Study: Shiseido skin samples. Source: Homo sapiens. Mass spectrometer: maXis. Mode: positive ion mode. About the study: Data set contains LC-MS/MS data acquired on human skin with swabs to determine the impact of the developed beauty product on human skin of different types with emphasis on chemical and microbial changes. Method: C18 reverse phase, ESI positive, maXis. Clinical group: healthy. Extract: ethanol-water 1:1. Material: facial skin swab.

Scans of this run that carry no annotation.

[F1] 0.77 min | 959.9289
| peak_mz | int |
| ---: | ---: |
| 784.6910 | 100 |
| 753.6252 | 98 |
| 865.6412 | 66 |
| 755.2093 | 49 |
| 896.6217 | 34 |

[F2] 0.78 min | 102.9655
| peak_mz | int |
| ---: | ---: |
| 88.0210 | 100 |
| 97.0235 | 29 |
| 102.9671 | 24 |

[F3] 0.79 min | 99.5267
| peak_mz | int |
| ---: | ---: |
| 88.0223 | 100 |
| 99.5288 | 78 |

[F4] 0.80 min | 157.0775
| peak_mz | int |
| ---: | ---: |
| 124.9711 | 100 |
| 134.9754 | 100 |
| 133.9772 | 95 |
| 139.0292 | 82 |
| 102.9706 | 78 |
| 142.9845 | 75 |
| 123.0794 | 57 |
| 120.9797 | 56 |
| 146.0046 | 14 |

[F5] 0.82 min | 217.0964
| peak_mz | int |
| ---: | ---: |
| 157.0822 | 100 |
| 177.9877 | 38 |
| 158.0875 | 37 |
| 158.0571 | 33 |
| 199.9081 | 20 |

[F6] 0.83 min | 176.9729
| peak_mz | int |
| ---: | ---: |
| 132.0407 | 100 |
| 165.9956 | 81 |
| 157.9987 | 69 |
| 174.9789 | 65 |
| 141.9555 | 61 |

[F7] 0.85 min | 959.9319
| peak_mz | int |
| ---: | ---: |
| 940.9865 | 100 |
| 673.2319 | 77 |
| 858.8837 | 76 |
| 601.9420 | 74 |
| 659.4343 | 74 |
| 534.7169 | 68 |
| 765.7170 | 66 |
| 778.2278 | 61 |
| 825.9808 | 61 |
| 719.0845 | 51 |
| 756.6187 | 34 |
| 777.7018 | 28 |
| 957.9834 | 20 |
| 352.3875 | 16 |

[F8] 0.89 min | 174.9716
| peak_mz | int |
| ---: | ---: |
| 156.9719 | 100 |
| 129.0514 | 77 |
| 106.9914 | 61 |
| 143.0068 | 42 |

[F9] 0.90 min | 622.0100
| peak_mz | int |
| ---: | ---: |
| 269.9356 | 100 |
| 558.0129 | 98 |
| 479.1166 | 91 |
| 234.9841 | 88 |
| 540.0003 | 82 |
| 245.9378 | 78 |
| 334.8635 | 71 |
| 520.0003 | 68 |
| 576.1423 | 61 |
| 247.9348 | 60 |
| 242.9246 | 59 |
| 225.9883 | 58 |
| 518.0035 | 57 |
| 312.9352 | 54 |

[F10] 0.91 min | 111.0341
| peak_mz | int |
| ---: | ---: |
| 88.0220 | 100 |
| 97.0261 | 39 |
| 79.0179 | 27 |
| 74.9773 | 19 |
| 88.0462 | 7 |

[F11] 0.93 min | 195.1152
| peak_mz | int |
| ---: | ---: |
| 176.9809 | 100 |
| 133.0895 | 38 |
| 158.9710 | 38 |
| 159.0979 | 26 |
| 89.0531 | 20 |
| 155.0279 | 20 |
| 166.9803 | 16 |
| 152.0827 | 16 |
| 138.0648 | 14 |
| 177.9923 | 13 |
| 133.0714 | 8 |

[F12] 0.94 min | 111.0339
| peak_mz | int |
| ---: | ---: |
| 99.5315 | 100 |
| 87.0017 | 39 |
| 100.0379 | 36 |
| 96.2007 | 29 |
| 107.9522 | 28 |
| 81.5192 | 23 |
| 88.5196 | 3 |

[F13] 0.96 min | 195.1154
| peak_mz | int |
| ---: | ---: |
| 176.9782 | 100 |
| 158.9668 | 32 |
| 177.9782 | 29 |
| 176.9995 | 26 |
| 89.0573 | 22 |
| 175.9732 | 12 |
| 133.0831 | 12 |
| 176.9325 | 12 |

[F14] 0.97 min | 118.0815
| peak_mz | int |
| ---: | ---: |
| 118.0842 | 100 |
| 102.0340 | 19 |

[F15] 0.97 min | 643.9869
| peak_mz | int |
| ---: | ---: |
| 586.8688 | 100 |
| 410.3801 | 95 |
| 575.8993 | 74 |
| 582.9505 | 71 |
| 562.7750 | 68 |
| 292.8141 | 47 |
| 490.0553 | 45 |
| 75.1083 | 14 |
| 332.4140 | 14 |
| 332.9138 | 14 |
| 376.3358 | 14 |

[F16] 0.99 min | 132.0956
| peak_mz | int |
| ---: | ---: |
| 113.9646 | 100 |

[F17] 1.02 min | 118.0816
| peak_mz | int |
| ---: | ---: |
| 118.0843 | 100 |
| 116.0017 | 15 |

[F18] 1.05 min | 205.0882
| peak_mz | int |
| ---: | ---: |
| 188.0701 | 100 |
| 146.0620 | 20 |
| 189.0742 | 13 |
| 97.9707 | 7 |
| 145.0786 | 6 |
| 144.0809 | 6 |
| 188.9655 | 6 |
| 117.0607 | 4 |
| 147.0668 | 4 |
| 172.9565 | 4 |
| 118.0606 | 3 |
| 185.0118 | 2 |

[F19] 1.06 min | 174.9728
| peak_mz | int |
| ---: | ---: |
| 158.0037 | 100 |
| 156.9759 | 99 |
| 138.9607 | 45 |
| 132.0375 | 39 |
| 135.9719 | 18 |
| 157.1656 | 15 |
| 95.0839 | 10 |

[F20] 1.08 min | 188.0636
| peak_mz | int |
| ---: | ---: |
| 146.0574 | 100 |
| 170.9576 | 71 |
| 170.0628 | 52 |
| 177.9657 | 49 |
| 152.9480 | 47 |
| 160.0712 | 47 |
| 171.0083 | 45 |
| 129.0540 | 39 |
| 143.9936 | 38 |

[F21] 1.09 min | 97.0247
| peak_mz | int |
| ---: | ---: |
| 97.0061 | 100 |

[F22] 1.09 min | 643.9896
| peak_mz | int |
| ---: | ---: |
| 532.2179 | 100 |
| 243.8663 | 99 |
| 499.8779 | 88 |
| 469.1613 | 80 |
| 513.1350 | 72 |
| 600.9406 | 38 |
| 504.7417 | 29 |
| 425.5154 | 21 |

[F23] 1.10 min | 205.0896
| peak_mz | int |
| ---: | ---: |
| 188.0697 | 100 |
| 146.0597 | 14 |
| 189.0735 | 8 |
| 170.0588 | 3 |
| 147.0623 | 3 |
| 186.9634 | 2 |
| 132.0871 | 2 |

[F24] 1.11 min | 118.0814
| peak_mz | int |
| ---: | ---: |
| 97.5297 | 100 |

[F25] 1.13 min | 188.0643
| peak_mz | int |
| ---: | ---: |
| 162.0049 | 100 |
| 145.0981 | 92 |
| 170.9627 | 80 |
| 141.0519 | 77 |
| 146.0573 | 75 |
| 176.9759 | 73 |
| 144.0004 | 62 |
| 84.9587 | 60 |
| 184.9945 | 56 |
| 152.9493 | 44 |

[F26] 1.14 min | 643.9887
| peak_mz | int |
| ---: | ---: |
| 448.3831 | 100 |
| 432.8109 | 94 |
| 552.7697 | 88 |
| 498.4981 | 83 |
| 462.2927 | 79 |
| 492.8286 | 77 |
| 473.8157 | 76 |
| 181.0700 | 19 |

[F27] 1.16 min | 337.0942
| peak_mz | int |
| ---: | ---: |
| 319.9445 | 100 |
| 290.9029 | 93 |
| 299.9387 | 74 |
| 308.9086 | 70 |
| 335.1397 | 68 |
| 221.9236 | 62 |
| 319.0034 | 57 |
| 127.0399 | 55 |
| 292.8720 | 53 |
| 335.0581 | 35 |

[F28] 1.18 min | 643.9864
| peak_mz | int |
| ---: | ---: |
| 449.9944 | 100 |
| 571.8430 | 84 |
| 576.7935 | 77 |
| 604.9147 | 72 |
| 554.8307 | 49 |
| 388.8795 | 48 |

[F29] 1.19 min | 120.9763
| peak_mz | int |
| ---: | ---: |
| 102.9680 | 100 |
| 84.9593 | 95 |
| 120.9786 | 46 |
| 91.0232 | 36 |
| 88.0229 | 32 |
| 84.9782 | 24 |
| 85.9606 | 19 |

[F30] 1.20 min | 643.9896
| peak_mz | int |
| ---: | ---: |
| 455.3421 | 100 |
| 514.2618 | 97 |
| 616.2472 | 94 |
| 331.0441 | 87 |
| 555.7088 | 83 |
| 429.2860 | 82 |
| 526.8321 | 73 |

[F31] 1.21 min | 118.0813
| peak_mz | int |
| ---: | ---: |
| 100.0752 | 100 |

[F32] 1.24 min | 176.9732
| peak_mz | int |
| ---: | ---: |
| 159.9707 | 100 |
| 125.0008 | 85 |
| 158.9593 | 55 |
| 107.9500 | 53 |
| 146.0316 | 47 |
| 174.9785 | 47 |
| 128.9500 | 41 |
| 142.9853 | 38 |
| 176.9771 | 30 |
| 158.0160 | 26 |
| 157.9972 | 21 |
| 159.1647 | 19 |

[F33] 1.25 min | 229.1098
| peak_mz | int |
| ---: | ---: |
| 229.1129 | 100 |
| 109.0930 | 45 |
| 118.0866 | 37 |
| 210.0647 | 36 |
| 116.0687 | 32 |
| 183.0736 | 28 |
| 211.9709 | 28 |
| 86.0927 | 11 |

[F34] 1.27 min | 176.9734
| peak_mz | int |
| ---: | ---: |
| 142.9807 | 100 |
| 158.9688 | 71 |
| 158.0002 | 59 |
| 125.0032 | 55 |
| 117.9506 | 48 |
| 140.9605 | 33 |
| 169.0029 | 20 |

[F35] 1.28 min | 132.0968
| peak_mz | int |
| ---: | ---: |
| 86.0907 | 100 |
| 115.1474 | 10 |

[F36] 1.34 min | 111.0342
| peak_mz | int |
| ---: | ---: |
| 79.0160 | 100 |
| 75.9242 | 56 |
| 87.0033 | 51 |
| 91.0258 | 48 |
| 97.0076 | 47 |
| 88.0220 | 45 |
| 98.0219 | 33 |
| 99.9114 | 14 |
| 100.0908 | 13 |

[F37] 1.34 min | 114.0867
| peak_mz | int |
| ---: | ---: |
| 114.0898 | 100 |
| 97.0265 | 8 |

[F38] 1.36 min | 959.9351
| peak_mz | int |
| ---: | ---: |
| 740.4110 | 100 |
| 849.2364 | 90 |
| 924.0220 | 88 |
| 958.0312 | 88 |
| 720.2858 | 82 |
| 847.9548 | 53 |
| 939.6602 | 49 |
| 944.0081 | 40 |
| 947.9130 | 37 |
| 957.9878 | 33 |
| 554.6271 | 25 |
| 375.9164 | 18 |

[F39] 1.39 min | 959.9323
| peak_mz | int |
| ---: | ---: |
| 458.3409 | 100 |
| 715.1845 | 84 |
| 957.9975 | 72 |
| 783.6432 | 59 |
| 798.9762 | 59 |
| 671.9839 | 56 |
| 776.6533 | 54 |
| 678.1429 | 54 |
| 433.9544 | 53 |
| 647.6685 | 25 |
| 472.1836 | 20 |
| 916.0446 | 20 |
| 323.9977 | 15 |
| 321.3763 | 15 |

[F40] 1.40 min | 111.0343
| peak_mz | int |
| ---: | ---: |
| 99.5304 | 100 |
| 90.5248 | 41 |
| 108.5359 | 24 |
| 79.0149 | 22 |
| 101.8521 | 19 |
| 80.3276 | 4 |

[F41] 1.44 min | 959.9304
| peak_mz | int |
| ---: | ---: |
| 708.1807 | 100 |
| 752.1826 | 88 |
| 719.3375 | 84 |
| 826.0140 | 84 |
| 788.6211 | 79 |
| 414.9714 | 78 |
| 800.6325 | 73 |
| 854.6559 | 63 |
| 817.7649 | 61 |
| 781.2945 | 52 |
| 957.9839 | 46 |
| 130.1073 | 22 |
| 440.4293 | 22 |

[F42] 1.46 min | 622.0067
| peak_mz | int |
| ---: | ---: |
| 269.9365 | 100 |
| 373.9682 | 69 |
| 309.9486 | 66 |
| 455.9794 | 66 |
| 369.0121 | 64 |
| 243.9292 | 62 |
| 83.0201 | 60 |
| 540.0046 | 60 |
| 569.7078 | 53 |
| 488.9196 | 50 |
| 478.0182 | 44 |
| 249.1810 | 43 |
| 337.8951 | 42 |
| 361.8569 | 42 |

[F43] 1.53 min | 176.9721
| peak_mz | int |
| ---: | ---: |
| 158.0011 | 100 |
| 159.9710 | 42 |
| 84.9658 | 36 |
| 158.0558 | 33 |
| 139.9627 | 32 |
| 141.9599 | 32 |
| 133.9749 | 14 |
| 152.0386 | 12 |

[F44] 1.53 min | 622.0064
| peak_mz | int |
| ---: | ---: |
| 393.9773 | 100 |
| 540.0040 | 69 |
| 558.0090 | 56 |
| 543.4739 | 50 |
| 291.9404 | 49 |
| 540.9930 | 48 |
| 289.9487 | 47 |
| 182.0860 | 46 |
| 285.9516 | 44 |
| 252.9365 | 42 |
| 455.9919 | 41 |
| 294.9312 | 38 |
| 329.9546 | 38 |
| 430.8416 | 38 |

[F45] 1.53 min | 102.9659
| peak_mz | int |
| ---: | ---: |
| 84.9586 | 100 |
| 97.0268 | 37 |
| 90.5242 | 29 |
| 88.0210 | 26 |

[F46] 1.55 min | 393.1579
| peak_mz | int |
| ---: | ---: |
| 251.0815 | 100 |
| 391.2513 | 87 |
| 261.1125 | 81 |
| 361.1482 | 81 |
| 354.8931 | 73 |
| 217.1539 | 71 |
| 390.9162 | 66 |
| 303.0773 | 55 |
| 117.0904 | 34 |
| 233.8806 | 16 |

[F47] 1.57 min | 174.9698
| peak_mz | int |
| ---: | ---: |
| 106.9939 | 100 |
| 156.9710 | 51 |
| 143.9806 | 49 |
| 148.0445 | 46 |
| 141.0860 | 41 |
| 158.0868 | 40 |
| 115.0351 | 12 |

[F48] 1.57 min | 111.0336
| peak_mz | int |
| ---: | ---: |
| 90.5273 | 100 |
| 99.5321 | 37 |
| 100.0325 | 36 |
| 111.0355 | 32 |
| 108.5359 | 30 |
| 89.5035 | 29 |
| 81.5197 | 24 |
| 99.6553 | 13 |
| 109.0263 | 4 |

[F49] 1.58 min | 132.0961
| peak_mz | int |
| ---: | ---: |
| 86.0927 | 100 |
| 113.9605 | 95 |

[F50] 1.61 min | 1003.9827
| peak_mz | int |
| ---: | ---: |
| 943.9901 | 100 |
| 945.0070 | 31 |
| 876.6422 | 10 |
| 605.6777 | 10 |
| 747.1387 | 9 |
| 944.3155 | 8 |
| 946.0469 | 8 |
| 945.3417 | 7 |
| 869.2072 | 7 |
| 812.7205 | 6 |
| 856.6674 | 6 |
| 976.9241 | 5 |
| 880.7942 | 5 |
| 784.7997 | 3 |

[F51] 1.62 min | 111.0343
| peak_mz | int |
| ---: | ---: |
| 99.5308 | 100 |
| 107.5151 | 41 |
| 81.5186 | 31 |
| 88.0218 | 26 |
| 93.2672 | 22 |
| 92.9232 | 10 |
| 100.4294 | 7 |

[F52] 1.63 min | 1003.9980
| peak_mz | int |
| ---: | ---: |
| 943.9897 | 100 |
| 945.0045 | 28 |
| 183.0984 | 16 |
| 84.0838 | 14 |
| 634.2261 | 12 |
| 850.2803 | 10 |
| 778.8051 | 10 |
| 924.7393 | 10 |
| 723.9162 | 7 |
| 805.0181 | 7 |
| 453.9396 | 6 |
| 946.0131 | 6 |
| 634.2673 | 6 |
| 907.1308 | 5 |

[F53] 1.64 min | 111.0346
| peak_mz | int |
| ---: | ---: |
| 97.0277 | 100 |
| 96.0087 | 48 |
| 88.0189 | 36 |
| 82.9199 | 26 |

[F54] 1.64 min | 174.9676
| peak_mz | int |
| ---: | ---: |
| 158.0008 | 100 |
| 164.0342 | 64 |
| 157.9792 | 59 |
| 156.9839 | 57 |
| 114.9793 | 55 |
| 106.9896 | 34 |
| 130.8280 | 9 |

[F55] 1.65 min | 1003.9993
| peak_mz | int |
| ---: | ---: |
| 943.9874 | 100 |
| 945.0121 | 21 |
| 945.9972 | 17 |
| 944.9696 | 13 |
| 992.5358 | 13 |
| 542.7519 | 10 |
| 944.9018 | 10 |
| 704.6988 | 9 |
| 550.7085 | 8 |
| 887.7864 | 8 |
| 862.1193 | 7 |
| 857.3127 | 6 |
| 745.6650 | 6 |
| 750.6825 | 6 |

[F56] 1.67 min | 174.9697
| peak_mz | int |
| ---: | ---: |
| 158.0023 | 100 |
| 156.9593 | 46 |
| 165.9654 | 44 |
| 147.0291 | 44 |
| 138.9628 | 35 |
| 146.0318 | 34 |
| 132.1012 | 28 |
| 157.9715 | 27 |
| 152.9938 | 26 |
| 169.9501 | 26 |
| 122.9594 | 23 |
| 140.9518 | 12 |
| 137.9293 | 9 |
| 113.1108 | 8 |

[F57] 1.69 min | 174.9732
| peak_mz | int |
| ---: | ---: |
| 174.9760 | 100 |
| 152.0768 | 22 |
| 169.9900 | 18 |
| 157.9823 | 16 |
| 158.9346 | 12 |

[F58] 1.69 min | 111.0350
| peak_mz | int |
| ---: | ---: |
| 88.0208 | 100 |
| 97.0292 | 80 |
| 79.0161 | 79 |
| 87.0037 | 50 |
| 99.0135 | 45 |

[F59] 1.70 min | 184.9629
| peak_mz | int |
| ---: | ---: |
| 184.9653 | 100 |
| 125.0448 | 31 |
| 174.9889 | 27 |
| 167.1102 | 26 |
| 84.9574 | 22 |
| 169.0847 | 22 |
| 167.0410 | 17 |
| 178.9809 | 15 |
| 163.0251 | 14 |
| 166.9794 | 7 |
| 157.1996 | 5 |
| 162.0679 | 4 |

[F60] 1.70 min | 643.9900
| peak_mz | int |
| ---: | ---: |
| 390.3897 | 100 |
| 532.8092 | 56 |
| 549.1037 | 53 |
| 640.7867 | 53 |
| 450.9502 | 50 |
| 627.0788 | 47 |
| 627.6846 | 47 |
| 289.0140 | 46 |
| 553.8226 | 39 |
| 546.8256 | 37 |
| 467.1454 | 19 |
| 631.2831 | 19 |
| 461.8203 | 17 |
| 480.7407 | 16 |

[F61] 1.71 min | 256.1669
| peak_mz | int |
| ---: | ---: |
| 239.1496 | 100 |
| 236.9517 | 16 |
| 252.9709 | 12 |
| 240.1539 | 10 |
| 174.1136 | 10 |
| 133.0827 | 9 |
| 177.0534 | 8 |
| 237.1894 | 8 |
| 229.0230 | 8 |
| 239.1882 | 7 |
| 151.0906 | 4 |

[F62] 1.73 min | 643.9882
| peak_mz | int |
| ---: | ---: |
| 493.1634 | 100 |
| 346.7974 | 88 |
| 547.8629 | 88 |
| 538.0474 | 83 |
| 545.3276 | 69 |
| 360.9279 | 65 |
| 394.8603 | 60 |
| 376.1273 | 59 |
| 592.7951 | 57 |
| 340.8498 | 48 |
| 429.9383 | 40 |
| 275.7673 | 15 |

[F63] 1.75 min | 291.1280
| peak_mz | int |
| ---: | ---: |
| 205.9171 | 100 |
| 250.9289 | 74 |
| 211.0725 | 57 |
| 289.1443 | 46 |
| 233.0705 | 28 |
| 230.9253 | 26 |
| 239.1184 | 26 |
| 218.8870 | 9 |

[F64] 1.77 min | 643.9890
| peak_mz | int |
| ---: | ---: |
| 552.5502 | 100 |
| 571.1974 | 95 |
| 507.3267 | 91 |
| 306.9266 | 90 |
| 554.7017 | 84 |
| 371.7913 | 83 |
| 542.1495 | 82 |
| 335.0705 | 76 |
| 387.2378 | 67 |
| 508.7485 | 62 |
| 455.8563 | 57 |
| 626.7700 | 49 |
| 613.8207 | 41 |
| 438.7529 | 29 |

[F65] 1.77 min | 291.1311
| peak_mz | int |
| ---: | ---: |
| 235.9004 | 100 |
| 257.2366 | 77 |
| 173.0751 | 73 |
| 278.8996 | 72 |
| 269.9113 | 66 |
| 231.0601 | 30 |
| 273.2935 | 15 |

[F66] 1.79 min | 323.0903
| peak_mz | int |
| ---: | ---: |
| 277.0921 | 100 |
| 251.0764 | 26 |
| 207.0538 | 25 |
| 189.0397 | 20 |
| 295.1044 | 14 |
| 265.0620 | 9 |
| 295.0521 | 9 |
| 163.0278 | 8 |
| 233.0692 | 8 |
| 196.9415 | 8 |
| 296.1080 | 8 |
| 297.8960 | 8 |
| 306.8992 | 7 |
| 269.0970 | 5 |

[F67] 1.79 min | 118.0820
| peak_mz | int |
| ---: | ---: |
| 118.0861 | 100 |
| 118.1406 | 11 |
| 118.1926 | 8 |
| 118.5205 | 4 |

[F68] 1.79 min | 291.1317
| peak_mz | int |
| ---: | ---: |
| 236.8894 | 100 |
| 217.0307 | 98 |
| 188.0726 | 83 |
| 264.9147 | 73 |

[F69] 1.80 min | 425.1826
| peak_mz | int |
| ---: | ---: |
| 291.0953 | 100 |
| 318.9260 | 58 |
| 384.0771 | 49 |
| 373.4516 | 48 |
| 237.1287 | 44 |
| 292.9127 | 43 |
| 363.0794 | 42 |
| 328.9088 | 41 |
| 350.8019 | 37 |
| 371.0247 | 36 |
| 381.8745 | 35 |
| 407.9652 | 33 |
| 139.0339 | 30 |
| 309.9036 | 29 |

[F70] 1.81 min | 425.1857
| peak_mz | int |
| ---: | ---: |
| 290.8986 | 100 |
| 296.9095 | 100 |
| 364.8622 | 92 |
| 291.0852 | 86 |
| 376.8783 | 83 |
| 407.2025 | 76 |
| 331.2306 | 72 |
| 171.0060 | 70 |
| 300.7097 | 65 |
| 286.3220 | 64 |
| 411.8431 | 57 |
| 381.1399 | 55 |
| 296.3065 | 35 |
| 423.1803 | 29 |

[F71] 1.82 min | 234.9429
| peak_mz | int |
| ---: | ---: |
| 234.9457 | 100 |
| 198.9274 | 41 |
| 190.1387 | 24 |
| 212.9504 | 20 |

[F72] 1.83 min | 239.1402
| peak_mz | int |
| ---: | ---: |
| 133.0865 | 100 |
| 177.1100 | 46 |
| 89.0574 | 25 |
| 216.9696 | 15 |
| 221.1544 | 13 |
| 195.1200 | 7 |
| 219.9721 | 3 |

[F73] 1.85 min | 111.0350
| peak_mz | int |
| ---: | ---: |
| 99.5288 | 100 |
| 107.5211 | 22 |
| 98.5019 | 6 |
| 111.0363 | 3 |

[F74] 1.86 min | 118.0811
| peak_mz | int |
| ---: | ---: |
| 118.0848 | 100 |
| 87.0140 | 21 |

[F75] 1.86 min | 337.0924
| peak_mz | int |
| ---: | ---: |
| 335.1694 | 100 |
| 292.0915 | 31 |
| 192.0784 | 19 |
| 333.0992 | 19 |
| 319.1898 | 15 |
| 181.0339 | 15 |
| 197.0906 | 14 |
| 274.8907 | 14 |
| 317.9164 | 13 |
| 290.8980 | 13 |
| 328.8773 | 13 |
| 171.0697 | 12 |
| 301.9749 | 11 |
| 249.0626 | 10 |

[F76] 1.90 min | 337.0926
| peak_mz | int |
| ---: | ---: |
| 335.1659 | 100 |
| 329.8869 | 15 |
| 272.8833 | 13 |
| 288.8753 | 12 |
| 314.1102 | 11 |
| 320.9077 | 10 |
| 185.9016 | 9 |
| 163.0348 | 8 |
| 183.0179 | 7 |
| 215.1214 | 7 |
| 197.0999 | 7 |
| 335.2177 | 7 |
| 237.0992 | 5 |
| 185.0964 | 3 |

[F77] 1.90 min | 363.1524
| peak_mz | int |
| ---: | ---: |
| 258.8500 | 100 |
| 292.0853 | 92 |
| 195.0651 | 81 |
| 125.1316 | 68 |
| 356.9290 | 54 |
| 345.2299 | 45 |
| 256.8521 | 40 |

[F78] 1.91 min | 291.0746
| peak_mz | int |
| ---: | ---: |
| 139.0385 | 100 |
| 123.0439 | 40 |
| 165.0573 | 33 |
| 179.0743 | 20 |
| 151.0391 | 18 |
| 207.0642 | 18 |
| 169.0482 | 16 |
| 145.0713 | 13 |
| 242.8997 | 12 |
| 124.0458 | 11 |
| 271.9224 | 11 |
| 169.0720 | 10 |
| 217.0403 | 10 |
| 251.9050 | 10 |

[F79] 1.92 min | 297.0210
| peak_mz | int |
| ---: | ---: |
| 186.0872 | 100 |
| 278.0963 | 95 |
| 276.9482 | 90 |
| 207.8860 | 87 |
| 261.9540 | 71 |
| 275.0630 | 71 |
| 217.0860 | 70 |
| 255.0148 | 69 |
| 203.0178 | 62 |
| 254.9156 | 61 |
| 215.0211 | 53 |
| 295.1476 | 40 |
| 280.1678 | 35 |
| 256.8745 | 28 |

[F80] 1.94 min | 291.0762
| peak_mz | int |
| ---: | ---: |
| 123.0454 | 100 |
| 139.0399 | 65 |
| 165.0544 | 22 |
| 201.0502 | 14 |
| 161.0561 | 14 |
| 140.0445 | 14 |
| 249.0366 | 12 |
| 185.0594 | 12 |
| 248.0525 | 12 |
| 208.0651 | 11 |
| 143.0513 | 11 |
| 139.0699 | 10 |
| 273.0804 | 9 |
| 169.0500 | 9 |

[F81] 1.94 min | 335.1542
| peak_mz | int |
| ---: | ---: |
| 278.9008 | 100 |
| 307.9209 | 99 |
| 249.1001 | 94 |
| 290.9193 | 84 |
| 331.0106 | 82 |
| 139.1443 | 79 |
| 317.3055 | 79 |
| 308.9021 | 76 |
| 191.0630 | 74 |
| 223.0897 | 60 |
| 223.1186 | 56 |
| 333.2030 | 45 |
| 275.0448 | 44 |
| 295.0351 | 18 |

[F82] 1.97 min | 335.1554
| peak_mz | int |
| ---: | ---: |
| 181.0145 | 100 |
| 296.8615 | 100 |
| 331.7013 | 42 |

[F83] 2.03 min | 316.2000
| peak_mz | int |
| ---: | ---: |
| 176.0938 | 100 |
| 209.0608 | 65 |
| 139.0375 | 61 |
| 254.1397 | 56 |
| 269.9230 | 49 |
| 304.9295 | 48 |
| 159.0709 | 46 |
| 216.1206 | 44 |
| 277.2098 | 44 |
| 282.0088 | 44 |
| 144.0637 | 42 |
| 297.9179 | 42 |
| 215.8374 | 41 |
| 298.1984 | 40 |

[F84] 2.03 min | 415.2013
| peak_mz | int |
| ---: | ---: |
| 259.1188 | 100 |
| 383.1866 | 66 |
| 215.0872 | 45 |
| 141.0572 | 34 |
| 185.0767 | 27 |
| 241.0236 | 19 |
| 384.1957 | 18 |
| 216.0928 | 17 |
| 287.0497 | 17 |
| 397.1848 | 17 |
| 230.1483 | 15 |
| 133.0824 | 15 |
| 149.0820 | 15 |
| 248.9024 | 14 |

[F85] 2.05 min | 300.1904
| peak_mz | int |
| ---: | ---: |
| 283.1746 | 100 |
| 284.1759 | 17 |
| 133.0842 | 14 |
| 89.0631 | 5 |
| 283.2430 | 3 |
| 284.2169 | 3 |
| 239.0674 | 3 |
| 218.8606 | 3 |
| 294.9457 | 2 |
| 139.0370 | 2 |
| 177.1111 | 2 |

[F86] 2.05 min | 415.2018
| peak_mz | int |
| ---: | ---: |
| 215.0917 | 100 |
| 259.1156 | 54 |
| 383.2012 | 52 |
| 185.0804 | 51 |
| 153.0549 | 45 |
| 171.0672 | 43 |
| 129.0555 | 38 |
| 216.0969 | 36 |
| 151.0932 | 25 |
| 217.0978 | 24 |
| 112.0497 | 23 |
| 186.0878 | 23 |
| 141.0548 | 22 |
| 241.0987 | 22 |

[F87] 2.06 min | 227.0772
| peak_mz | int |
| ---: | ---: |
| 215.0226 | 100 |
| 131.0312 | 97 |
| 113.0362 | 91 |
| 163.0303 | 85 |
| 170.0594 | 85 |
| 165.0506 | 83 |
| 192.0332 | 83 |
| 189.0616 | 65 |
| 153.0495 | 63 |
| 206.0397 | 58 |
| 197.0112 | 55 |
| 183.0292 | 53 |
| 140.0700 | 51 |
| 139.0394 | 49 |

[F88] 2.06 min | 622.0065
| peak_mz | int |
| ---: | ---: |
| 475.9953 | 100 |
| 540.0056 | 85 |
| 342.8695 | 66 |
| 331.9755 | 61 |
| 349.9615 | 59 |
| 171.0077 | 58 |
| 241.9451 | 46 |
| 454.8052 | 46 |
| 286.9267 | 45 |
| 374.0930 | 45 |
| 243.9474 | 44 |
| 395.9711 | 44 |
| 558.5049 | 41 |
| 385.1190 | 41 |

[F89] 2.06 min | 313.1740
| peak_mz | int |
| ---: | ---: |
| 295.9233 | 100 |
| 272.0245 | 93 |
| 149.0533 | 78 |
| 264.9998 | 75 |
| 145.0840 | 71 |
| 175.0286 | 69 |
| 182.0494 | 66 |
| 222.1437 | 62 |
| 133.0824 | 61 |
| 277.9291 | 56 |

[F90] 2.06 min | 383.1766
| peak_mz | int |
| ---: | ---: |
| 215.0890 | 100 |
| 129.0538 | 52 |
| 131.0706 | 47 |
| 259.1191 | 42 |
| 97.0260 | 41 |
| 174.9987 | 41 |
| 141.0559 | 39 |
| 269.1442 | 39 |
| 173.0811 | 37 |
| 151.0914 | 37 |
| 192.9353 | 35 |
| 217.1138 | 33 |
| 355.1966 | 29 |
| 365.9141 | 28 |

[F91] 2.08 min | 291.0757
| peak_mz | int |
| ---: | ---: |
| 139.0382 | 100 |
| 123.0432 | 41 |
| 165.0549 | 26 |
| 207.0619 | 14 |
| 147.0434 | 11 |
| 140.0420 | 8 |
| 161.0570 | 5 |
| 124.0478 | 4 |
| 169.0510 | 4 |
| 179.0672 | 3 |
| 177.0570 | 3 |
| 135.0466 | 3 |
| 249.0806 | 3 |
| 208.0614 | 3 |
